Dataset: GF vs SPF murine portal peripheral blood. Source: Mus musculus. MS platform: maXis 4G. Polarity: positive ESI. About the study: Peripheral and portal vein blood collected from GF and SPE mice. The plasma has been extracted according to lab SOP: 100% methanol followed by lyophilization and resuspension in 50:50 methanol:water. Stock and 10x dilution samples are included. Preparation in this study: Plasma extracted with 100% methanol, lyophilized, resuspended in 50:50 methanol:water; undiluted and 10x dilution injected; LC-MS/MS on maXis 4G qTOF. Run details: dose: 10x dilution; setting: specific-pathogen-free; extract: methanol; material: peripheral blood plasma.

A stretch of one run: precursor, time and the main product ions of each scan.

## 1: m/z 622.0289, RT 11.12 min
128.1095 [3]
245.9398 [3]
267.9442 [3]
269.9302 [3]
275.2736 [2]
287.9505 [3]
289.9417 [3]
291.9400 [4]
293.2790 [3]
310.3109 [49]
311.3195 [13]
331.9548 [7]
373.9665 [3]
393.9684 [4]
477.9874 [3]
540.0042 [7]
558.0308 [2]
622.0281 [100]

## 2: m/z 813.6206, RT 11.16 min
86.0980 [2]
125.0009 [6]
146.9824 [1]
166.0644 [2]
184.0746 [100]
185.0783 [6]
186.0806 [2]
502.3310 [2]
604.5441 [1]
809.5852 [6]
810.5996 [16]
811.6035 [11]
811.6697 [5]
813.6144 [2]

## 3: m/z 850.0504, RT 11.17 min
125.0023 [19]
133.9783 [7]
167.9385 [10]
184.0757 [87]
225.9297 [10]
244.9934 [8]
245.9365 [8]
246.9140 [7]
338.9207 [7]
451.9543 [10]
473.9536 [8]
502.3258 [9]
584.9891 [7]
696.9780 [8]
808.0037 [100]
808.9913 [14]
847.4026 [8]
850.0565 [11]

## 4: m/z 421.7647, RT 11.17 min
86.1004 [49]
170.9927 [37]
174.9911 [43]
184.0760 [87]
189.0076 [31]
191.0110 [45]
193.1174 [34]
207.0530 [34]
209.0799 [38]
217.0355 [39]
220.0199 [31]
334.1783 [35]
335.1707 [83]
337.1695 [100]
338.1648 [45]
354.1827 [31]
361.1954 [34]
389.1969 [28]

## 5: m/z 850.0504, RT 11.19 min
81.0698 [6]
125.0011 [8]
154.9767 [5]
175.9873 [9]
184.0740 [83]
196.0033 [6]
253.1394 [8]
298.9089 [5]
299.9259 [8]
425.2165 [5]
444.2546 [5]
665.4310 [7]
675.9422 [7]
719.4389 [5]
807.9982 [100]
809.0001 [22]
809.0385 [12]
810.0081 [11]

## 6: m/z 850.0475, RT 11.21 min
83.0899 [7]
125.0015 [10]
158.0020 [7]
184.0738 [71]
186.0778 [8]
243.0659 [7]
299.9309 [8]
359.9432 [8]
502.3200 [9]
563.9684 [7]
583.9843 [8]
635.9459 [8]
636.9744 [7]
782.5678 [7]
801.0380 [10]
808.0005 [100]
808.9977 [29]
850.0556 [24]

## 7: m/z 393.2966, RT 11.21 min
89.0601 [7]
163.0714 [5]
167.0371 [11]
171.9717 [6]
184.0739 [12]
198.9668 [5]
265.1020 [5]
267.0276 [6]
316.1373 [7]
322.2323 [6]
328.9186 [6]
333.1519 [5]
337.1607 [5]
347.2227 [10]
359.2942 [7]
390.2456 [6]
391.3258 [7]
393.2994 [100]

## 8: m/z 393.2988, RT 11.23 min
153.0595 [15]
155.0553 [11]
155.1089 [13]
172.0791 [16]
172.9889 [12]
179.0672 [14]
184.0805 [10]
195.0988 [14]
219.0980 [10]
220.9127 [10]
250.1115 [11]
293.8359 [11]
317.2592 [13]
357.0672 [11]
366.2664 [12]
387.2559 [13]
391.2015 [16]
393.2983 [100]

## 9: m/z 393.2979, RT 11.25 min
173.0158 [9]
175.0255 [10]
184.0783 [10]
190.1343 [11]
193.0412 [11]
209.0782 [7]
230.0854 [10]
249.1223 [11]
249.1835 [8]
278.1873 [10]
281.1788 [13]
291.1427 [11]
308.9009 [10]
332.2286 [8]
349.1706 [13]
353.2992 [12]
372.7801 [13]
393.3015 [100]

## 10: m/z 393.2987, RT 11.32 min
77.0067 [8]
105.0673 [8]
117.9621 [7]
139.9860 [5]
184.0740 [12]
197.0611 [6]
203.0211 [5]
219.1384 [6]
222.1559 [8]
224.1282 [7]
229.0324 [5]
275.1636 [7]
281.1738 [7]
329.1938 [6]
390.9646 [5]
391.2200 [7]
391.2517 [6]
393.2971 [100]

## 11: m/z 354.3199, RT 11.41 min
75.0272 [17]
77.0054 [20]
99.0639 [8]
117.0751 [12]
132.0961 [8]
135.1179 [5]
147.0827 [12]
187.1599 [5]
209.0822 [6]
230.1381 [5]
295.2986 [5]
313.2940 [38]
314.2928 [8]
331.3030 [100]
332.3099 [17]
349.3099 [21]
351.3141 [9]
354.3202 [49]

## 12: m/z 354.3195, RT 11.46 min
75.0262 [12]
77.0055 [11]
85.0489 [15]
89.0435 [11]
113.0781 [10]
117.0742 [19]
131.0915 [30]
147.0816 [11]
177.0645 [11]
189.1354 [13]
209.1576 [14]
223.1177 [11]
281.1309 [14]
313.2968 [53]
331.3011 [100]
332.3184 [11]
349.3130 [11]
350.3164 [24]

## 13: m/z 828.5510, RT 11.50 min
86.0985 [14]
124.9990 [6]
131.0872 [6]
146.9832 [40]
164.9994 [4]
184.0748 [100]
185.0782 [6]
623.4999 [8]
624.5039 [5]
625.5091 [5]
645.4794 [29]
646.4908 [14]
647.5004 [7]
769.4745 [7]
770.4838 [14]
826.0421 [4]
826.5587 [5]
828.5518 [92]

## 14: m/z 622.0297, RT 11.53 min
186.9668 [3]
204.9765 [3]
212.9151 [3]
224.9259 [3]
227.9247 [3]
228.9137 [4]
229.9235 [4]
245.9419 [3]
247.9342 [5]
267.9438 [3]
289.9467 [3]
310.9333 [3]
411.9803 [3]
455.9808 [4]
475.9952 [4]
477.9874 [6]
540.0071 [10]
622.0309 [100]

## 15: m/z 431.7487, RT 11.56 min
86.0990 [33]
125.0017 [34]
131.0838 [19]
154.9633 [17]
156.9898 [20]
163.0160 [46]
165.0014 [30]
178.9994 [29]
180.9934 [17]
184.0746 [100]
188.9989 [23]
197.0156 [25]
203.0164 [19]
215.0212 [22]
229.0223 [27]
237.0419 [23]
244.0060 [18]
285.1148 [19]

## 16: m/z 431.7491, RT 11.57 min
86.0979 [100]
122.9738 [27]
124.9997 [34]
156.9973 [31]
163.0148 [77]
167.0018 [43]
168.9732 [26]
173.0260 [28]
176.9938 [31]
177.0182 [30]
179.0091 [47]
184.0766 [79]
191.0409 [28]
199.0040 [40]
245.0830 [31]
257.0819 [27]
382.1676 [64]
419.2512 [29]

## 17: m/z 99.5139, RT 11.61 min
88.0064 [100]
89.0039 [14]
97.0101 [42]
98.0103 [10]

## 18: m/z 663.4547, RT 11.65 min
184.0758 [20]
251.0443 [20]
311.2935 [17]
327.0825 [17]
328.0739 [28]
383.1367 [59]
384.1450 [26]
439.2020 [58]
440.2072 [18]
495.2661 [100]
496.2722 [31]
551.3299 [38]
552.3310 [23]
607.3940 [49]
608.3616 [23]
608.4003 [33]
661.3452 [18]
663.4500 [80]

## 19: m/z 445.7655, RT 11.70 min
125.0007 [25]
140.9828 [19]
163.0159 [46]
165.0250 [34]
169.0154 [22]
174.9947 [34]
184.0742 [100]
186.9893 [29]
215.0219 [25]
237.0392 [23]
241.0501 [24]
245.0706 [19]
263.0565 [23]
285.1127 [21]
360.0205 [21]
382.1663 [30]
429.0889 [30]
443.2263 [30]

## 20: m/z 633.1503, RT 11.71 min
184.0795 [2]
223.0670 [2]
225.0439 [5]
248.9927 [3]
299.0761 [4]
301.0660 [3]
355.0768 [2]
356.0715 [2]
357.0740 [2]
358.0690 [2]
362.0342 [2]
371.1046 [3]
372.1088 [2]
373.1008 [10]
447.1205 [2]
506.3752 [2]
581.6514 [2]
633.1500 [100]

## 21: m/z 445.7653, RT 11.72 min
86.0967 [83]
125.0002 [100]
143.0029 [38]
163.0171 [43]
169.0168 [38]
174.9890 [45]
177.0016 [37]
184.0746 [92]
192.9999 [28]
205.0148 [61]
213.0133 [28]
223.0390 [28]
235.0107 [29]
237.0411 [38]
245.0548 [32]
314.0539 [28]
382.1665 [52]
385.1656 [33]

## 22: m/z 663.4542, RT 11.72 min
119.0023 [10]
122.0373 [13]
184.0863 [11]
327.0784 [29]
328.0828 [21]
383.1394 [31]
384.1407 [21]
439.2025 [44]
495.2671 [73]
496.2787 [16]
526.2617 [11]
551.3286 [26]
607.3887 [66]
608.3918 [47]
643.5856 [29]
647.0748 [11]
661.4628 [15]
663.4500 [100]

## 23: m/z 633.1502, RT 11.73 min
118.0880 [7]
208.0377 [10]
223.0655 [6]
223.1535 [6]
233.9248 [6]
267.9974 [7]
357.0624 [10]
358.0717 [8]
373.1056 [13]
377.1749 [6]
445.7595 [8]
446.7550 [9]
469.0970 [7]
577.2760 [8]
585.3297 [6]
631.4406 [20]
631.5481 [16]
633.1498 [100]

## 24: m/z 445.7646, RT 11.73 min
86.0951 [38]
105.0714 [21]
124.9720 [21]
125.0026 [34]
153.9966 [23]
155.9890 [19]
163.0160 [40]
167.0021 [22]
170.9973 [49]
184.0753 [100]
185.0760 [25]
189.0043 [22]
190.9957 [23]
200.9945 [18]
209.0090 [20]
215.0209 [19]
216.0127 [18]
359.0268 [33]

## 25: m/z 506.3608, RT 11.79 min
123.0824 [18]
152.0455 [14]
189.0850 [18]
206.0928 [16]
209.0119 [22]
217.9919 [19]
223.0981 [16]
226.0822 [19]
255.1383 [23]
258.1216 [14]
288.2167 [16]
313.0512 [15]
350.2350 [17]
447.2694 [24]
479.1928 [16]
503.4190 [15]
504.3182 [15]
506.3624 [100]

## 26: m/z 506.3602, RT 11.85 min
142.9879 [14]
158.1004 [16]
163.0186 [35]
241.0432 [16]
246.1038 [18]
255.0800 [16]
281.0402 [18]
328.0444 [16]
328.1070 [21]
350.0893 [18]
371.1594 [14]
382.1409 [19]
467.1436 [16]
491.2917 [18]
492.3564 [16]
503.8094 [15]
504.3525 [16]
506.3630 [100]

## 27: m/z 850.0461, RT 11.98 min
131.0857 [6]
146.9841 [18]
180.1369 [6]
184.0746 [87]
236.9641 [10]
245.9344 [6]
355.0732 [6]
431.9485 [7]
441.9797 [7]
506.3632 [8]
550.3301 [9]
563.9647 [6]
671.4951 [8]
673.5177 [12]
675.9813 [12]
807.9996 [100]
808.9933 [20]
850.0537 [21]

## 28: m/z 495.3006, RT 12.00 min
100.0480 [10]
154.9917 [9]
162.1053 [6]
172.8590 [6]
184.0694 [10]
195.0632 [7]
233.0025 [8]
252.9904 [9]
272.1058 [8]
296.1039 [7]
334.8858 [7]
407.2392 [8]
472.8032 [9]
475.4557 [7]
488.0201 [7]
493.2211 [12]
493.4873 [8]
495.2998 [100]

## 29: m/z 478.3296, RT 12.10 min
111.0467 [16]
123.0450 [31]
163.0128 [13]
171.0167 [13]
177.0893 [15]
181.0828 [14]
183.0632 [17]
195.0474 [17]
235.0012 [12]
267.1138 [14]
281.9498 [12]
309.1761 [16]
405.2938 [15]
419.2438 [14]
421.0152 [13]
475.2440 [24]
476.4073 [31]
478.3258 [100]

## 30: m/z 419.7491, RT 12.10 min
86.0972 [40]
125.0001 [16]
163.0192 [25]
170.9990 [17]
183.0302 [14]
184.0754 [100]
185.0094 [18]
189.0070 [24]
191.0049 [14]
209.0091 [13]
229.0408 [18]
239.0579 [13]
249.0431 [18]
251.0586 [15]
337.1616 [18]
358.1702 [33]
361.1618 [18]
363.1669 [19]

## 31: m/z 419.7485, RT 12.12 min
86.0983 [46]
125.0013 [17]
140.9858 [16]
153.9925 [18]
163.0148 [61]
184.0759 [100]
185.0142 [32]
189.0109 [15]
203.0211 [19]
211.0281 [16]
223.0299 [17]
229.0406 [21]
237.0428 [22]
239.1302 [13]
263.0606 [22]
358.1735 [18]
361.1725 [28]
363.1680 [25]

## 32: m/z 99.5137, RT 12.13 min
83.9975 [15]
88.0079 [57]
89.0029 [52]
97.0105 [100]
98.0079 [96]

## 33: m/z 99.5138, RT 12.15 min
79.0012 [16]
88.0065 [37]
97.0104 [100]
98.0095 [45]

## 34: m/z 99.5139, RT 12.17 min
79.0026 [31]
79.9950 [18]
88.0059 [89]
89.0040 [40]
97.0117 [100]
98.0085 [19]

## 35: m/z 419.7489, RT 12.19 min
86.0980 [77]
125.0005 [24]
140.9867 [28]
143.0022 [20]
163.0162 [40]
171.0000 [18]
174.9946 [19]
184.0746 [100]
185.0112 [27]
191.0026 [31]
197.0103 [19]
203.0225 [34]
209.0108 [22]
225.0398 [38]
229.0330 [21]
334.1750 [20]
337.1683 [22]
361.1738 [53]

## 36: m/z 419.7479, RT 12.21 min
86.0979 [68]
125.0010 [53]
142.9854 [24]
153.0011 [16]
154.9992 [23]
155.9646 [18]
163.0133 [35]
168.9784 [17]
184.0729 [100]
189.0070 [16]
193.0484 [16]
203.0239 [19]
211.0228 [21]
305.1133 [17]
337.1645 [16]
358.1720 [32]
359.1685 [27]
361.1654 [31]

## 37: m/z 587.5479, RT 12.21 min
124.0413 [3]
133.0921 [3]
138.0622 [3]
141.0929 [3]
176.9799 [3]
198.9910 [3]
214.0437 [4]
233.9243 [3]
303.1191 [3]
320.1609 [3]
325.1601 [3]
363.3015 [3]
383.2178 [3]
545.3439 [5]
559.8716 [3]
567.2733 [3]
585.2421 [4]
587.5448 [100]

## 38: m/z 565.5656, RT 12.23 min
184.0721 [9]
191.0690 [7]
219.9967 [5]
229.0617 [4]
239.0556 [4]
281.2928 [7]
282.2791 [100]
282.3162 [4]
283.2790 [19]
299.3122 [16]
307.3081 [4]
309.3271 [16]
310.3118 [90]
311.3121 [17]
312.3157 [8]
327.3410 [13]
563.4264 [4]
565.5648 [69]

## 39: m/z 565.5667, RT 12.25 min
172.9683 [2]
184.0720 [5]
272.2008 [2]
281.2975 [5]
282.2798 [87]
283.2830 [18]
284.2919 [3]
299.3062 [17]
300.3118 [4]
309.3250 [19]
310.3110 [100]
311.3139 [19]
312.3214 [4]
327.3390 [17]
328.3473 [4]
562.3330 [2]
563.3101 [2]
565.5656 [57]

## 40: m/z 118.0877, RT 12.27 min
76.9343 [3]
85.9458 [2]
94.9424 [4]
116.0332 [2]
118.0869 [100]

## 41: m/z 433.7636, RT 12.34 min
86.0979 [53]
95.0890 [14]
125.0013 [25]
154.9640 [13]
159.0133 [11]
163.0143 [21]
174.9896 [11]
181.0298 [12]
184.0749 [100]
197.0471 [14]
203.0188 [17]
211.0287 [24]
223.0215 [14]
227.0250 [15]
358.1829 [13]
361.1660 [33]
362.1637 [13]
363.1565 [18]

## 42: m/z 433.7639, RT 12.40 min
86.0973 [34]
125.0016 [35]
163.0132 [49]
174.9917 [13]
182.9996 [16]
184.0741 [100]
189.0068 [15]
193.0182 [15]
193.0381 [14]
197.0147 [23]
211.0256 [13]
215.0182 [17]
223.0260 [13]
241.0365 [16]
263.0544 [17]
267.0651 [14]
361.1674 [45]
363.1703 [17]

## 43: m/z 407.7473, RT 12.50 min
86.0983 [73]
125.0001 [39]
140.9869 [19]
157.0140 [21]
163.0166 [33]
165.0220 [16]
174.9976 [23]
181.0502 [28]
184.0755 [84]
185.0133 [36]
187.0091 [26]
189.0082 [21]
191.0014 [21]
240.1026 [16]
335.1518 [32]
337.1653 [100]
338.1661 [32]
339.1705 [25]

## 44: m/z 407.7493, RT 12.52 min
86.0978 [52]
125.0013 [26]
157.0142 [18]
163.0170 [52]
170.9947 [18]
174.9892 [33]
184.0771 [57]
185.0101 [25]
187.0073 [20]
189.0064 [46]
191.0027 [24]
199.0021 [20]
199.0278 [29]
225.0410 [19]
334.1685 [19]
337.1712 [100]
339.1661 [29]
407.7460 [33]

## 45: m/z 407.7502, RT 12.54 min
86.0974 [46]
125.0007 [16]
163.0174 [28]
167.0358 [23]
171.0330 [15]
174.9921 [27]
179.0140 [16]
181.0294 [25]
184.0746 [51]
185.0120 [18]
192.0057 [15]
225.0456 [33]
239.0573 [17]
335.1554 [19]
337.1673 [100]
338.1684 [21]
339.1631 [54]
407.7454 [35]

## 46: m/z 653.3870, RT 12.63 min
153.0102 [2]
166.0994 [2]
170.0552 [2]
184.0827 [2]
212.0705 [3]
214.0870 [2]
225.0424 [2]
243.0851 [3]
308.2896 [2]
315.1862 [2]
320.1985 [2]
324.2802 [3]
328.3362 [2]
504.3396 [2]
526.3242 [2]
649.9268 [2]
651.3982 [3]
653.3887 [100]

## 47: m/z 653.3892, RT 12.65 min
101.0750 [2]
168.1156 [2]
240.0686 [2]
243.0818 [3]
262.2550 [2]
271.1242 [2]
282.2840 [2]
287.1503 [2]
309.1343 [2]
316.1409 [2]
334.1401 [2]
347.2974 [2]
360.2089 [2]
403.1957 [4]
413.7870 [2]
525.2335 [2]
634.6614 [2]
653.3859 [100]

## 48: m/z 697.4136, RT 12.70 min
147.1190 [3]
184.0748 [18]
199.1351 [3]
252.2721 [4]
264.2689 [42]
265.2719 [6]
301.1600 [4]
333.2043 [3]
376.1881 [3]
440.3313 [3]
520.4965 [6]
521.5175 [3]
540.3279 [3]
677.6181 [3]
682.5588 [15]
694.6066 [3]
695.6236 [6]
697.4137 [100]

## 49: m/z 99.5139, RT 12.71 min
79.0016 [5]
88.0061 [36]
89.0034 [31]
90.0083 [4]
92.9786 [5]
96.9870 [3]
97.0111 [100]
98.0083 [35]

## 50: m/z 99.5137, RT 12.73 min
78.9993 [14]
84.9945 [9]
87.9728 [4]
87.9865 [6]
88.0070 [40]
89.0031 [16]
96.8850 [3]
97.0114 [100]
98.0050 [7]

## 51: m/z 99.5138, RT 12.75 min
79.0010 [28]
88.0059 [89]
89.0022 [6]
93.0032 [6]
97.0105 [100]
98.0087 [45]

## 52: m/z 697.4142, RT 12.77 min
184.0738 [9]
252.2672 [3]
264.2666 [12]
265.2753 [5]
337.1511 [2]
391.1884 [3]
448.2199 [2]
502.4911 [3]
520.5092 [6]
537.3029 [2]
682.5678 [7]
683.5693 [3]
693.6127 [7]
694.4490 [3]
694.6203 [6]
695.4348 [3]
695.5892 [3]
697.4113 [100]

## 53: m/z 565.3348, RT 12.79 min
142.9795 [3]
151.0991 [3]
184.0736 [3]
239.9423 [4]
281.2939 [8]
282.2800 [37]
283.2865 [5]
299.3063 [7]
300.3089 [3]
309.3351 [4]
310.3087 [40]
311.3153 [10]
327.3392 [10]
328.3367 [5]
435.2322 [3]
450.3486 [3]
562.5432 [5]
565.3323 [100]

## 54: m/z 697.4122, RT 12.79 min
86.0959 [3]
184.0756 [11]
186.0835 [3]
191.0003 [3]
204.9043 [3]
264.2709 [8]
266.0795 [3]
271.1539 [4]
311.3039 [3]
520.5456 [3]
625.3218 [4]
676.6038 [8]
682.5575 [7]
693.6094 [3]
693.6541 [3]
694.6187 [8]
695.6262 [4]
697.4138 [100]

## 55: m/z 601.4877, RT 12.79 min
164.9878 [19]
179.0028 [31]
180.0011 [23]
180.9813 [29]
182.9782 [11]
194.9958 [18]
196.9821 [7]
197.0121 [13]
198.9909 [11]
210.9927 [13]
213.0070 [18]
214.0046 [8]
214.9866 [17]
229.0021 [18]
267.0886 [9]
283.0865 [7]
312.1457 [7]
601.4894 [100]

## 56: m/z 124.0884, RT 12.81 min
84.9516 [3]
92.9474 [2]
95.0835 [2]
98.9572 [3]
102.9578 [8]
105.9579 [2]
115.9659 [21]
116.9725 [22]
117.9133 [2]
124.0887 [100]

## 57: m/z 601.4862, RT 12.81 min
164.9863 [31]
179.0022 [28]
180.0024 [10]
180.9830 [18]
181.0874 [10]
194.9972 [15]
196.9771 [13]
197.0100 [12]
198.0152 [9]
198.9950 [8]
210.9966 [18]
213.0089 [31]
214.0106 [12]
214.9866 [14]
229.0022 [21]
233.9986 [9]
267.0902 [9]
601.4867 [100]

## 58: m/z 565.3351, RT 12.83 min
97.1009 [3]
123.0431 [7]
197.1202 [3]
250.0376 [2]
264.1993 [3]
281.2947 [7]
282.2817 [27]
283.2729 [3]
294.1799 [3]
309.3297 [5]
310.3128 [18]
311.3162 [10]
327.3325 [4]
337.2064 [3]
507.2474 [2]
563.3273 [3]
563.4471 [4]
565.3342 [100]

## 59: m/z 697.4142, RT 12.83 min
138.0694 [3]
165.0972 [3]
177.0867 [3]
177.1083 [3]
183.1021 [3]
184.0744 [14]
209.0046 [3]
221.0870 [3]
264.2727 [7]
271.1130 [3]
279.1172 [3]
280.2680 [3]
295.8511 [3]
439.3225 [5]
693.6171 [5]
694.6091 [7]
695.6581 [3]
697.4137 [100]

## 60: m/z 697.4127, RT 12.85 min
87.0501 [3]
119.0867 [3]
176.9868 [3]
183.0639 [3]
184.0780 [15]
185.0778 [4]
253.0391 [4]
269.0327 [3]
343.3316 [3]
439.2324 [4]
440.3282 [3]
638.4412 [3]
641.5836 [3]
651.4021 [4]
675.5931 [4]
693.6089 [3]
694.6058 [4]
697.4167 [100]

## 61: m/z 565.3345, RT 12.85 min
137.0921 [3]
209.1232 [2]
281.2992 [7]
282.2782 [23]
283.2841 [11]
299.3097 [6]
309.3259 [6]
310.3100 [20]
311.3186 [4]
327.3425 [5]
337.2198 [2]
391.2041 [2]
451.2516 [2]
453.2003 [2]
506.3563 [2]
550.5483 [2]
563.2714 [4]
565.3352 [100]

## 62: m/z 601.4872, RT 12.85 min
164.9858 [11]
179.0058 [31]
180.0008 [9]
180.9802 [9]
180.9952 [12]
181.9840 [10]
194.9986 [28]
196.9770 [9]
197.0110 [23]
197.1068 [7]
198.9883 [12]
210.9936 [13]
211.9901 [9]
213.0060 [22]
214.9846 [24]
229.0043 [27]
282.1079 [7]
601.4870 [100]

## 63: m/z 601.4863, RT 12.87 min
164.9871 [11]
165.9878 [13]
179.0017 [35]
180.0001 [10]
180.9806 [22]
194.9950 [28]
197.0070 [15]
197.9755 [8]
210.9907 [18]
213.0064 [43]
215.1044 [7]
215.9861 [8]
229.0033 [21]
249.0801 [6]
267.0948 [6]
599.3074 [17]
599.3632 [11]
601.4838 [100]

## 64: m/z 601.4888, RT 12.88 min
164.9868 [9]
179.0018 [34]
180.0024 [6]
180.9830 [12]
194.9969 [31]
196.9750 [15]
197.0124 [23]
197.0662 [5]
198.0229 [7]
210.9930 [11]
213.0087 [10]
214.9864 [16]
229.0023 [26]
263.0615 [5]
281.1140 [5]
313.1257 [5]
599.5460 [7]
601.4866 [100]

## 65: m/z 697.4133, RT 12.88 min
123.0440 [5]
184.0733 [6]
214.0557 [2]
228.1716 [3]
233.1752 [3]
264.2751 [2]
307.1135 [3]
328.3577 [3]
343.1596 [3]
367.1744 [4]
447.2108 [3]
623.5981 [3]
625.3243 [3]
675.6118 [2]
693.6126 [5]
694.6224 [7]
695.6293 [4]
697.4096 [100]

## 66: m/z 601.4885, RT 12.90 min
164.9847 [17]
165.9867 [8]
176.9885 [8]
179.0021 [34]
180.9794 [11]
181.9787 [13]
194.9986 [42]
195.1025 [8]
196.9789 [12]
197.0093 [12]
210.9948 [22]
213.0056 [15]
214.9902 [18]
229.0047 [28]
231.0009 [9]
283.0948 [12]
599.3228 [8]
601.4860 [100]

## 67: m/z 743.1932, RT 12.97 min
149.0475 [15]
167.0561 [21]
184.0758 [75]
225.0470 [12]
239.0976 [18]
281.0531 [34]
299.0618 [82]
300.0611 [20]
301.0599 [16]
355.0722 [18]
357.0699 [13]
359.0306 [26]
429.0884 [19]
503.1035 [21]
504.1093 [15]
599.5046 [18]
600.5126 [17]
741.4407 [100]

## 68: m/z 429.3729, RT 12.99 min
86.0982 [17]
125.0012 [26]
163.0127 [20]
163.1125 [16]
165.0904 [49]
174.9915 [14]
184.0736 [21]
185.0191 [14]
189.0059 [19]
191.1053 [17]
203.0222 [23]
337.1679 [22]
339.1806 [24]
357.1986 [30]
359.1930 [13]
408.7445 [14]
427.2304 [17]
429.3739 [100]

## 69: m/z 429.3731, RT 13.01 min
87.1038 [12]
137.0988 [8]
163.0173 [13]
165.0923 [49]
170.9984 [9]
171.0352 [8]
184.0741 [32]
189.0078 [21]
191.1054 [10]
225.0414 [10]
337.1650 [13]
339.1799 [31]
340.1862 [10]
357.1878 [11]
358.1663 [11]
419.2524 [11]
427.3058 [12]
429.3734 [100]

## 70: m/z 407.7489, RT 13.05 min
86.0980 [54]
125.0011 [20]
157.0183 [16]
163.0168 [21]
171.0325 [18]
184.0720 [62]
189.0068 [48]
191.0059 [26]
197.0575 [19]
199.0003 [28]
225.0477 [29]
239.0614 [24]
337.1683 [100]
338.1752 [22]
339.1659 [77]
340.1815 [18]
354.1979 [24]
407.7495 [45]

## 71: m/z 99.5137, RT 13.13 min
76.9334 [5]
79.0006 [11]
79.9979 [5]
83.9970 [5]
84.9960 [3]
88.0061 [53]
89.0036 [15]
89.9528 [2]
92.0111 [3]
97.0114 [100]
98.0080 [37]

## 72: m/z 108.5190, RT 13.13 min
79.0002 [18]
80.9427 [14]
83.9988 [29]
85.0083 [18]
89.0079 [14]
97.0176 [12]
98.0142 [100]
98.0896 [5]
105.0021 [13]
106.0145 [11]

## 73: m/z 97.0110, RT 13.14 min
79.0007 [33]
84.0000 [18]
88.0057 [17]
97.0116 [100]

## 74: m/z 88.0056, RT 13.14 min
86.5079 [100]
87.0081 [20]
88.0069 [15]
88.0606 [16]
